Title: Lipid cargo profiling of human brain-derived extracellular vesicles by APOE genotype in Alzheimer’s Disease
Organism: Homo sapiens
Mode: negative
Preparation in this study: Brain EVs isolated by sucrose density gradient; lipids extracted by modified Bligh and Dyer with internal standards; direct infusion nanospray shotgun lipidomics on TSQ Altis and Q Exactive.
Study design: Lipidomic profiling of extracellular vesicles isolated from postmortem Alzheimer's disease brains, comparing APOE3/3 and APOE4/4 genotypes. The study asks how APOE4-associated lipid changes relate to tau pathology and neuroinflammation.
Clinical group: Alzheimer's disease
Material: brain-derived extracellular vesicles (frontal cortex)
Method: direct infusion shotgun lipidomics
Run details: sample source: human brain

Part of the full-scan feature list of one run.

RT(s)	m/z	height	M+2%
153	648.354	5.5e4	-
153	850.638	5.3e4	-
153	668.577	5.3e4	-
153	788.584	5.2e4	-
153	761.555	5.2e4	-
153	817.506	5.2e4	-
153	630.209	5.1e4	-
153	678.401	4.7e4	-
153	867.524	4.5e4	-
153	653.303	7.2e4	-
153	773.555	5.5e4	-
154	677.493	5.1e4	-
154	988.847	5.1e4	-
154	638.369	5.0e4	-
154	620.358	4.2e4	-
154	606.380	3.8e4	-
154	700.487	7.0e4	-
154	575.959	6.5e4	-
154	793.538	6.0e4	-
154	662.369	5.9e4	-
154	914.506	5.8e4	-
154	643.449	5.8e4	-
154	744.956	5.6e4	-
154	669.298	5.4e4	-
154	830.520	5.3e4	-
154	973.840	5.3e4	-
154	583.289	4.9e4	-
155	892.953	7.5e4	-
155	676.385	5.8e4	-
155	861.664	5.7e4	-
155	765.531	5.2e4	-
155	710.953	5.1e4	-
155	632.493	3.9e4	-
155	682.396	4.6e4	-
155	780.954	4.4e4	-
156	990.928	5.3e4	-
156	860.532	5.1e4	-
156	752.947	4.5e4	-
157	723.481	5.1e4	-
158	622.337	6.5e4	-
158	714.303	6.8e4	-
159	657.580	5.1e4	-
159	736.952	4.4e4	-
159	638.370	4.5e4	-
159	594.381	4.2e4	-
160	949.532	5.5e4	-
160	763.554	4.6e4	-
160	681.526	7.4e4	-
160	908.946	6.6e4	-
160	580.273	5.4e4	-
160	807.554	5.1e4	-
160	622.374	5.0e4	-
160	825.581	4.5e4	-
161	781.523	6.9e4	-
161	770.955	6.4e4	-
161	772.522	5.8e4	-
161	631.510	5.7e4	-
161	915.646	5.7e4	-
161	631.546	5.1e4	-
161	975.787	5.0e4	-
161	814.599	5.0e4	-
161	840.539	4.7e4	-
162	828.579	7.1e4	-
162	601.499	5.9e4	-
162	575.483	5.7e4	-
162	731.525	5.4e4	-
162	849.663	4.9e4	-
162	930.537	4.7e4	-
162	700.603	4.6e4	-
163	627.477	6.5e4	-
163	922.659	5.7e4	-
163	919.677	5.6e4	-
163	870.930	5.6e4	-
163	819.540	5.1e4	-
163	565.335	4.6e4	-
163	845.614	4.1e4	-
163	904.931	5.9e4	-
163	927.939	4.7e4	-
163	854.521	4.5e4	-
163	664.385	3.7e4	-
164	730.956	5.9e4	-
164	660.450	5.5e4	-
164	743.444	5.5e4	-
164	697.612	4.7e4	-
164	674.369	4.9e4	-
165	696.375	6.4e4	-
165	604.517	6.2e4	-
165	872.532	4.8e4	-
166	622.373	5.1e4	-
166	773.555	4.9e4	-
166	751.530	4.8e4	-
166	662.369	4.7e4	-
166	622.337	4.3e4	-
166	559.288	6.4e4	-
166	860.534	5.6e4	-
166	668.965	4.7e4	-
166	788.584	4.2e4	-
167	858.950	5.6e4	-
167	744.956	5.1e4	-
168	870.517	6.9e4	-
168	849.664	5.7e4	-
168	822.565	5.7e4	-
168	851.566	5.2e4	-
168	870.626	5.0e4	-
168	631.546	4.9e4	-
168	868.608	4.8e4	-
168	660.956	4.6e4	-
169	765.530	6.0e4	-
169	988.847	5.6e4	-
169	740.013	5.5e4	-
169	575.483	4.7e4	-
169	913.584	6.8e4	-
169	827.566	6.5e4	-
169	940.832	5.6e4	-
169	807.504	5.5e4	-
169	614.348	5.0e4	-
171	558.334	5.6e4	-
171	842.954	5.5e4	-
172	902.607	6.6e4	-
173	697.612	6.5e4	-
173	826.521	5.8e4	-
173	715.005	6.6e4	-
173	820.953	5.6e4	-
174	872.844	7.5e4	-
174	917.544	5.4e4	-
174	560.300	6.2e4	-
174	777.567	6.0e4	-
176	655.953	7.0e4	-
176	754.961	5.9e4	-
177	594.343	7.1e4	-
178	986.940	6.2e4	-
178	606.948	7.5e4	-
179	761.904	7.2e4	-
179	893.541	6.5e4	-
181	894.628	7.0e4	-
182	984.944	7.3e4	-
183	766.963	7.6e4	-
183	756.956	7.6e4	-
183	755.947	6.6e4	-
184	811.901	7.2e4	-
184	664.349	6.8e4	-
184	821.519	7.4e4	-
185	634.338	6.2e4	-
185	804.521	7.3e4	-
185	816.961	6.7e4	-
185	754.960	6.2e4	-
185	680.577	6.0e4	-
186	566.444	7.2e4	-
186	554.972	7.1e4	-
186	658.240	6.4e4	-
186	656.513	5.9e4	-
187	756.520	6.8e4	-
187	596.359	6.7e4	-
188	792.557	6.6e4	-
189	728.907	7.2e4	-
189	588.333	7.0e4	-
189	750.968	6.6e4	-
190	618.451	7.2e4	-
190	804.958	6.6e4	-
190	856.499	5.7e4	-
190	800.935	5.4e4	-
190	744.956	7.4e4	-
190	550.951	6.7e4	-
191	810.442	5.9e4	-
192	710.953	6.6e4	-
192	772.516	7.3e4	-
192	809.434	6.3e4	-
192	653.303	5.9e4	-
192	852.507	5.6e4	-
193	889.674	6.9e4	-
193	627.454	5.9e4	-
193	701.533	5.8e4	-
193	594.343	5.4e4	-
193	737.998	6.6e4	-
193	894.627	6.5e4	-
193	851.566	5.3e4	-
194	627.477	6.3e4	-
194	811.571	6.8e4	-
194	820.953	5.7e4	-
194	890.956	5.4e4	-
195	602.972	5.6e4	-
195	872.844	6.5e4	-
195	694.476	5.8e4	-
195	974.936	5.7e4	-
195	767.544	5.3e4	-
196	986.941	6.4e4	-
197	805.545	7.4e4	-
197	934.541	6.8e4	-
197	626.447	6.3e4	-
197	808.513	6.2e4	-
197	856.537	6.1e4	-
197	826.490	6.0e4	-
197	710.625	5.6e4	-
197	913.584	5.2e4	-
197	638.370	4.5e4	-
197	828.542	7.4e4	-
197	827.566	6.3e4	-
197	910.557	5.6e4	-
198	728.563	5.4e4	-
198	975.785	4.8e4	-
198	711.982	7.5e4	-
198	891.932	6.7e4	-
198	600.495	6.6e4	-
198	550.960	6.5e4	-
198	916.523	5.2e4	-
198	902.606	5.1e4	-
199	739.006	7.5e4	-
199	860.535	7.1e4	-
200	776.558	6.7e4	-
200	821.537	6.4e4	-
200	768.517	6.3e4	-
200	594.343	5.9e4	-
200	676.385	5.8e4	-
200	675.272	5.5e4	-
200	900.626	5.4e4	-
200	565.335	4.3e4	-
201	585.455	6.6e4	-
201	684.946	6.5e4	-
201	856.500	6.0e4	-
201	601.954	6.0e4	-
201	822.948	5.8e4	-
201	909.931	5.6e4	-
201	568.453	5.3e4	-
201	988.933	4.9e4	-
201	609.456	4.4e4	-
201	804.957	6.7e4	-
201	697.612	5.7e4	-
201	858.949	5.1e4	-
201	862.638	5.1e4	-
205	788.946	7.4e4	-
205	657.581	7.0e4	-
205	658.241	7.0e4	-
205	680.577	6.9e4	-
205	772.523	5.9e4	-
205	868.537	5.8e4	-
205	560.301	5.7e4	-
205	559.289	5.3e4	-
205	781.526	4.3e4	-
205	698.289	7.6e4	-
205	818.584	6.9e4	-
205	717.529	6.9e4	-
205	838.598	6.8e4	-
205	988.847	6.8e4	-
205	778.519	6.7e4	-
205	874.940	6.6e4	-
205	770.939	6.2e4	-
205	777.568	6.2e4	-
205	715.006	6.0e4	-
205	602.973	5.9e4	-
205	915.645	5.9e4	-
205	822.565	5.8e4	-
205	894.627	5.7e4	-
205	737.999	4.8e4	-
205	927.940	4.6e4	-
206	873.681	7.3e4	-
206	872.533	7.1e4	-
206	736.508	6.7e4	-
206	892.953	6.4e4	-
206	986.940	6.4e4	-
206	877.677	6.3e4	-
206	668.578	6.2e4	-
206	870.931	6.2e4	-
206	768.570	6.0e4	-
206	900.626	6.0e4	-
206	698.976	5.9e4	-
206	653.304	5.6e4	-
206	627.477	5.6e4	-
206	570.966	5.5e4	-
206	940.833	5.1e4	-
206	622.374	5.7e4	-
207	739.007	7.4e4	-
207	672.957	7.0e4	-
207	600.947	6.8e4	-
207	691.948	6.7e4	-
207	806.936	6.2e4	-
207	893.540	5.8e4	-
207	566.954	4.5e4	-
207	550.960	7.4e4	-
207	603.477	5.6e4	-
207	697.612	5.5e4	-
207	601.954	5.4e4	-
207	620.359	5.4e4	-
207	565.335	4.7e4	-
208	975.786	6.4e4	-
208	902.607	6.3e4	-
208	564.296	6.2e4	-
208	924.939	6.0e4	-
208	746.509	6.0e4	-
208	686.272	5.8e4	-
208	736.953	5.7e4	-
208	820.952	5.5e4	-
208	700.942	5.0e4	-
208	656.962	4.8e4	-
208	710.448	4.7e4	-
208	936.844	4.4e4	-
208	634.950	5.7e4	-
209	577.457	5.1e4	-
210	808.934	7.1e4	-
210	913.584	6.2e4	-
210	826.490	5.6e4	-
210	944.945	4.6e4	-
210	720.957	3.9e4	-
211	725.515	5.9e4	-
211	694.959	5.7e4	-
211	830.557	5.7e4	-
211	919.677	5.5e4	-
211	858.950	4.6e4	-
212	738.542	5.5e4	-
212	973.841	3.8e4	-
212	760.444	4.1e4	-
213	631.546	5.0e4	-
213	914.506	4.7e4	-
214	838.597	7.3e4	-
214	584.301	6.4e4	-
214	728.563	5.7e4	-
214	842.521	5.4e4	-
214	852.507	5.0e4	-
214	631.509	4.8e4	-
214	891.929	4.4e4	-
214	805.524	4.1e4	-
214	776.558	6.9e4	-
214	793.440	6.5e4	-
214	916.523	6.2e4	-
214	851.529	5.9e4	-
214	736.507	5.7e4	-
214	900.626	5.6e4	-
214	614.348	4.9e4	-
214	652.385	4.7e4	-
214	861.948	4.5e4	-
215	581.330	5.2e4	-
215	986.939	4.6e4	-
215	743.444	6.1e4	-
215	674.369	5.7e4	-
215	892.953	5.6e4	-
215	792.957	5.2e4	-
215	817.542	5.2e4	-
215	881.503	4.8e4	-
215	860.535	4.5e4	-
216	801.514	6.6e4	-
216	894.628	6.3e4	-
216	558.334	6.1e4	-
216	654.365	5.8e4	-
216	669.298	5.2e4	-
216	678.400	4.8e4	-
216	592.364	6.2e4	-
216	898.547	6.0e4	-
216	692.380	5.3e4	-
216	826.525	5.0e4	-
217	588.957	6.3e4	-
217	784.515	6.1e4	-
217	949.532	5.8e4	-
217	862.638	5.6e4	-
217	808.529	5.5e4	-
217	700.487	5.5e4	-
217	788.509	5.4e4	-
217	799.535	5.4e4	-
217	726.483	5.3e4	-
217	807.504	5.1e4	-
217	977.937	4.4e4	-
218	856.537	6.7e4	-
218	817.507	6.4e4	-
218	686.606	5.9e4	-
218	653.494	5.8e4	-
218	914.542	5.1e4	-
218	668.577	4.4e4	-
218	805.506	4.3e4	-
218	575.483	5.1e4	-
219	715.005	6.7e4	-
219	701.533	5.7e4	-
219	551.957	5.2e4	-
219	597.430	5.2e4	-
219	834.952	4.9e4	-
219	875.660	4.2e4	-
220	812.511	7.0e4	-
220	593.452	7.0e4	-
220	877.676	5.8e4	-
220	579.280	5.5e4	-
220	745.524	5.5e4	-
220	793.601	5.4e4	-
220	678.400	5.3e4	-
220	888.939	4.7e4	-
220	653.303	4.9e4	-
220	902.606	4.8e4	-
220	558.315	4.5e4	-
220	822.565	4.4e4	-
220	943.806	3.8e4	-
222	900.627	7.1e4	-
222	910.556	6.3e4	-
222	648.354	5.2e4	-
222	603.478	5.0e4	-
222	845.614	4.9e4	-
222	838.526	4.7e4	-
222	847.665	4.6e4	-
222	859.935	4.6e4	-
222	601.499	4.4e4	-
222	622.338	4.3e4	-
222	722.954	4.2e4	-
222	768.517	6.6e4	-
222	688.952	5.9e4	-
222	698.975	5.4e4	-
